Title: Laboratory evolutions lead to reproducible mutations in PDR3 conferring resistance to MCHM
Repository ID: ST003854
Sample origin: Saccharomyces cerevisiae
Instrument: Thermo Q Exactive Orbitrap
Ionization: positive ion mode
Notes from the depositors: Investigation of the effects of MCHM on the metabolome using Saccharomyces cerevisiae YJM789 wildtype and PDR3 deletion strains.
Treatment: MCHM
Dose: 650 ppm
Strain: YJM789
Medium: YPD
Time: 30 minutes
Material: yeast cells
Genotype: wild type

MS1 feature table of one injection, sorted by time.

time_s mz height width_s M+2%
38 228.098 1.7e5 5 -
38 113.035 1.2e5 3 -
38 183.150 9.1e4 5 -
38 88.113 2.3e6 2 -
38 165.103 1.5e6 5 -
38 169.061 1.0e6 6 -
38 193.134 8.0e5 6 -
38 150.092 5.8e5 5 -
38 98.097 4.1e5 4 -
38 130.123 3.9e5 5 -
38 259.144 2.3e5 6 -
38 177.102 2.2e5 14 -
38 273.160 2.1e5 8 -
38 234.160 2.1e5 4 -
38 375.130 1.0e5 7 -
38 117.111 9.8e4 5 -
38 126.103 9.7e4 4 -
38 365.144 9.5e4 5 -
38 383.205 9.0e4 10 -
39 111.092 1.0e6 4 -
39 194.118 5.4e5 7 -
39 142.123 4.5e5 5 -
39 235.144 4.3e5 8 -
39 111.056 2.5e5 4 -
39 245.129 2.4e5 6 -
39 244.133 2.1e5 5 -
39 202.181 1.8e5 5 -
39 308.197 1.5e5 3 -
39 191.118 1.3e5 14 -
39 244.191 8.2e4 9 -
40 153.102 2.7e6 5 -
40 145.061 2.1e6 5 -
40 162.078 7.2e5 4 -
40 203.118 6.8e5 5 -
40 186.088 6.3e5 5 -
40 163.072 4.6e5 6 -
40 211.144 4.6e5 8 -
40 120.066 2.2e5 7 -
40 180.075 1.9e5 3 -
40 158.093 1.8e5 5 -
40 308.122 1.4e5 21 -
40 115.087 1.3e5 6 -
41 95.061 1.1e6 6 -
41 138.092 8.1e5 10 -
41 239.176 6.9e5 6 -
41 286.140 4.5e5 18 -
41 227.118 2.5e5 5 -
41 214.083 1.8e5 3 -
41 199.144 1.2e5 3 -
41 542.353 1.1e5 34 -
41 556.442 1.1e5 23 -
41 231.121 1.0e5 3 -
42 173.056 1.3e6 6 -
42 217.020 9.7e5 6 -
42 71.086 5.2e5 5 -
42 155.045 5.2e5 6 -
42 219.113 5.2e5 5 -
42 406.389 3.7e5 5 -
42 155.118 3.3e5 6 -
42 129.139 3.1e5 5 -
42 230.118 2.8e5 6 -
42 354.276 2.8e5 3 -
42 59.074 2.3e5 4 -
42 282.228 1.8e5 4 -
42 145.050 1.2e5 4 -
42 371.193 9.4e4 4 -
42 195.113 2.4e6 6 -
42 130.087 1.1e6 5 -
42 85.029 7.3e5 5 -
42 136.076 3.8e5 6 -
42 229.119 3.8e5 9 -
42 176.093 3.0e5 4 -
42 205.121 2.8e5 6 -
42 278.114 2.3e5 6 -
42 450.416 2.2e5 4 -
42 315.178 1.4e5 30 -
42 232.994 1.4e5 3 -
42 51.031 1.4e5 5 -
42 332.091 1.4e5 8 -
42 434.420 1.3e5 3 -
43 58.066 9.7e5 8 -
43 226.105 6.6e5 5 -
43 386.296 1.6e5 52 -
43 114.517 1.5e5 38 -
44 183.092 2.5e6 6 -
44 190.083 5.2e5 7 -
44 204.115 4.6e5 6 -
44 147.077 3.3e5 6 -
44 200.103 2.6e5 5 -
44 219.080 2.4e5 6 -
44 217.082 1.4e5 8 -
44 230.103 1.4e5 3 -
44 261.046 1.4e5 3 -
44 373.220 1.0e5 12 -
44 200.238 1.0e5 9 -
45 180.102 8.6e5 8 13
45 97.077 6.7e5 6 -
45 138.043 5.1e5 5 -
45 175.002 4.1e5 5 -
45 212.064 3.4e5 8 -
45 200.055 2.9e5 4 -
45 101.108 2.6e5 6 -
45 743.216 2.4e5 3 -
45 496.277 1.8e5 15 -
45 181.010 1.7e5 4 -
45 487.360 1.2e5 8 -
45 272.259 9.9e4 6 -
45 422.384 9.7e4 10 -
45 298.140 8.8e4 6 -
46 163.123 8.7e5 6 -
46 258.135 7.6e5 5 -
46 173.202 6.8e5 6 -
46 139.087 6.7e5 6 -
46 484.400 2.2e5 5 -
46 466.204 1.2e5 3 -
46 51.024 1.0e5 3 -
46 91.055 9.8e4 3 -
46 118.066 1.6e6 5 -
46 129.103 1.1e6 5 -
46 128.107 8.2e5 6 -
46 440.373 5.5e5 6 -
46 388.262 4.7e5 4 -
46 103.055 4.5e5 5 -
46 123.094 3.8e5 6 -
46 113.108 3.1e5 8 -
46 77.039 2.6e5 6 -
46 329.084 2.3e5 5 -
46 397.208 2.1e5 10 -
46 468.405 1.9e5 4 -
46 324.155 1.3e5 4 -
46 196.134 1.2e5 4 -
46 375.345 9.7e4 26 -
46 312.156 9.0e4 6 -
47 330.166 2.4e6 10 -
47 72.082 1.9e6 4 -
47 181.145 8.0e5 5 -
47 352.148 6.4e5 12 -
47 536.302 5.6e5 4 -
47 57.071 4.2e5 5 -
47 216.102 3.4e5 4 -
47 221.129 3.4e5 13 -
47 192.102 3.2e5 4 -
47 98.097 1.5e5 4 -
47 75.094 1.5e5 15 -
47 147.113 1.1e5 3 -
47 428.264 1.0e5 3 -
47 126.067 9.3e4 6 -
48 124.076 3.0e6 4 -
48 197.129 2.6e6 6 -
48 231.098 1.5e6 6 -
48 181.097 9.8e5 5 -
48 109.077 9.6e5 4 -
48 141.102 8.9e5 5 -
48 385.293 7.9e5 52 -
48 273.167 7.8e5 48 -
48 221.059 6.9e5 6 -
48 261.131 6.8e5 50 -
48 191.066 5.9e5 7 -
48 340.261 5.8e5 19 -
48 392.374 4.8e5 14 -
48 331.209 4.8e5 52 -
48 179.118 4.7e5 16 -
48 374.130 4.0e5 11 -
48 280.166 3.8e5 5 -
48 305.157 3.8e5 51 -
48 148.043 3.7e5 4 -
48 192.160 3.7e5 4 -
48 207.113 3.5e5 6 -
48 225.160 3.4e5 7 -
48 275.062 3.2e5 6 -
48 194.166 1.9e5 5 -
48 201.124 1.9e5 4 -
48 405.174 1.7e5 14 -
48 160.145 1.7e5 3 -
48 389.251 1.6e5 29 -
48 448.291 1.6e5 38 -
48 385.073 1.4e5 12 -
48 512.416 1.3e5 43 -
48 169.170 1.3e5 38 -
48 427.303 1.2e5 23 -
48 188.958 1.2e5 10 -
48 488.301 1.2e5 6 -
48 570.458 1.2e5 14 -
48 393.210 1.1e5 30 -
48 172.133 1.1e5 4 -
48 302.196 1.0e5 10 -
48 132.139 8.9e4 6 -
48 203.049 8.6e4 4 -
49 99.092 2.6e6 5 -
49 229.155 1.9e6 6 -
49 341.266 1.5e6 43 -
49 217.105 1.2e6 51 -
49 124.087 7.0e5 6 -
49 369.298 5.8e5 48 -
49 265.097 4.6e5 4 -
49 133.076 4.2e5 6 -
49 149.056 3.6e5 6 -
49 87.092 3.0e5 6 -
49 173.079 3.0e5 34 -
49 195.161 2.8e5 6 -
49 122.925 2.8e5 19 -
49 355.246 2.6e5 54 -
49 199.144 2.4e5 6 -
49 208.155 2.1e5 4 -
49 329.157 2.1e5 10 -
49 233.129 2.0e5 8 -
49 106.050 2.0e5 7 -
49 152.107 1.7e5 5 -
49 298.347 1.7e5 64 -
49 155.129 1.5e5 7 -
49 295.152 1.4e5 12 -
49 473.345 1.3e5 33 -
49 154.106 1.1e5 5 -
49 320.288 1.1e5 10 -
49 433.242 1.1e5 11 -
49 376.233 1.0e5 13 -
49 399.308 1.0e5 8 -
49 443.298 9.4e4 11 -
49 245.100 9.1e4 8 -
49 355.282 8.4e4 10 -
49 365.157 8.4e4 6 -
49 383.205 8.3e4 9 -
50 215.126 3.2e5 51 -
50 107.967 2.6e5 22 -
50 114.103 1.7e5 5 -
50 182.118 1.6e5 5 -
50 189.102 1.3e5 14 -
50 193.020 1.2e5 3 -
50 283.166 1.1e5 4 -
50 369.189 1.1e5 7 -
50 385.183 9.6e4 9 -
50 311.220 8.1e4 6 -
50 241.155 1.2e6 10 -
50 227.139 2.4e5 7 -
50 148.994 1.8e5 24 -
50 88.088 1.4e5 10 -
50 313.162 8.4e4 6 -
50 271.090 8.4e4 3 -
50 381.189 7.2e4 6 -
51 106.069 1.9e6 4 -
51 89.043 5.9e5 5 -
51 312.230 4.8e5 39 -
51 213.103 4.1e5 4 -
51 223.144 4.1e5 7 -
51 125.071 2.3e5 7 -
51 289.154 1.5e5 13 -
51 224.128 1.5e5 7 -
51 119.061 1.3e5 7 -
51 372.177 9.1e4 14 -
52 102.092 1.2e6 10 -
52 144.081 1.1e6 6 -
52 85.077 8.8e5 8 -
52 174.124 8.3e5 5 -
52 161.108 7.9e5 5 -
52 100.088 6.9e5 5 -
52 164.093 6.5e5 4 -
52 460.270 5.6e5 10 -
52 231.113 3.7e5 8 -
52 383.193 3.2e5 9 -
52 346.223 2.1e5 10 -
52 191.082 1.9e5 7 -
52 185.129 1.4e5 10 -
52 364.233 1.4e5 12 -
52 311.147 9.8e4 12 -
53 153.041 2.1e6 4 -
53 219.113 3.2e5 8 -
53 117.103 2.9e5 10 -
53 302.306 2.8e5 10 -
53 246.207 1.6e5 6 -
53 314.208 1.4e5 5 -
53 239.139 1.3e5 14 -
53 161.071 1.1e5 9 -
53 231.084 1.1e5 6 -
53 369.225 9.6e4 12 -
53 602.463 9.5e4 9 -
53 143.118 8.8e4 6 -
53 581.257 7.9e4 5 -
53 380.228 7.8e4 7 -
54 357.177 1.2e6 9 -
54 379.159 5.4e5 10 -
54 158.154 4.7e5 10 -
54 184.097 2.9e5 5 -
54 152.071 2.6e5 6 -
54 176.071 2.6e5 4 -
54 340.223 2.4e5 9 -
54 127.087 2.3e5 10 -
54 171.113 1.7e5 15 -
54 390.187 1.6e5 5 -
54 546.401 1.4e5 9 -
54 708.512 1.3e5 11 -
54 202.144 1.3e5 9 -
54 548.380 1.1e5 7 -
54 401.141 1.1e5 7 -
54 408.259 9.9e4 10 -
54 471.220 8.0e4 7 -
54 81.034 1.9e6 6 -
54 258.109 4.5e5 9 -
54 98.061 4.3e5 7 -
54 314.085 2.5e5 15 -
54 201.233 2.3e5 6 -
54 461.273 2.0e5 10 -
54 167.082 1.7e5 8 -
54 158.118 1.4e5 17 -
54 197.005 1.3e5 3 -
54 390.249 1.1e5 9 -
54 418.244 1.1e5 9 -
54 412.169 1.1e5 7 -
54 242.114 9.8e4 3 -
55 191.049 1.3e6 4 -
55 210.113 8.1e5 7 -
55 90.092 4.8e5 14 -
55 284.124 3.1e5 6 -
55 228.098 3.0e5 5 -
55 269.150 2.5e5 5 -
55 306.106 1.4e5 3 -
55 175.023 1.4e5 3 -
55 305.150 1.2e5 5 -
55 318.191 1.1e5 13 -
55 316.151 1.1e5 7 -
55 69.046 9.1e4 6 -
55 121.975 9.0e4 6 -
56 194.068 1.2e6 5 -
56 169.097 7.1e5 9 -
56 252.012 4.1e5 4 -
56 194.104 3.2e5 4 -
56 154.038 2.6e5 6 -
56 283.073 2.5e5 3 -
56 418.146 2.3e5 9 -
56 440.128 1.9e5 3 -
56 254.010 1.3e5 3 -
56 445.193 1.2e5 6 -
56 80.994 1.0e5 10 -
57 172.072 2.8e6 4 -
57 96.045 9.6e5 5 -
57 134.118 3.3e5 12 -
57 358.161 2.6e5 6 -
57 186.039 1.8e5 3 -
57 141.999 1.8e5 3 -
57 303.057 1.8e5 6 -
57 205.098 1.4e5 9 -
57 376.172 1.3e5 6 -
57 266.069 1.2e5 3 -
58 58.066 2.1e6 3 -
58 164.057 1.2e6 5 -
58 144.102 7.7e5 16 -
58 282.120 6.3e5 10 -
58 203.067 1.7e5 3 -
58 300.192 1.5e5 6 -
58 292.129 1.3e5 4 -
58 259.093 2.8e6 6 17
58 59.074 1.9e6 3 -
58 154.086 7.8e5 8 -
58 205.065 6.8e5 5 -
58 247.093 2.8e5 6 -
58 141.066 2.3e5 5 -
58 83.064 2.2e5 10 -
58 202.155 2.0e5 5 -
58 142.123 1.8e5 6 -
58 327.192 1.6e5 4 -
58 222.113 1.3e5 5 -
58 79.030 9.5e4 18 -
59 196.097 2.3e6 6 -
59 313.176 1.4e6 7 -
59 217.082 1.4e6 5 -
59 175.087 1.1e6 3 -
59 188.128 1.1e6 6 -
59 269.186 5.6e5 11 -
59 186.088 5.5e5 4 -
59 169.061 5.0e5 4 -
59 263.197 2.6e5 6 -
59 272.161 2.3e5 6 -
59 443.334 1.9e5 34 -
59 370.301 1.6e5 13 -
59 84.045 1.6e5 7 -
60 118.080 1.8e6 5 12
60 219.207 1.8e6 6 -
60 118.094 1.1e6 9 -
60 216.098 8.0e5 4 -
60 118.101 6.7e5 8 -
60 277.103 6.4e5 5 -
60 90.507 6.3e5 6 -
60 118.079 6.2e5 6 -
60 243.113 5.7e5 6 -
60 118.071 5.6e5 9 -
60 493.229 4.4e5 7 -
60 184.108 4.4e5 4 -
60 245.161 3.9e5 7 -
60 175.072 2.5e5 4 -
60 515.212 2.3e5 5 -
60 168.102 2.0e5 6 -
60 301.187 2.0e5 3 -
60 199.072 1.9e5 3 -
60 91.505 1.8e5 10 -
60 91.381 1.3e5 6 -
61 59.074 2.7e6 6 -
61 440.214 1.1e6 6 -
61 352.244 1.1e6 5 -
61 273.121 5.4e5 6 -
61 183.092 5.3e5 9 -
61 158.040 4.8e5 6 -
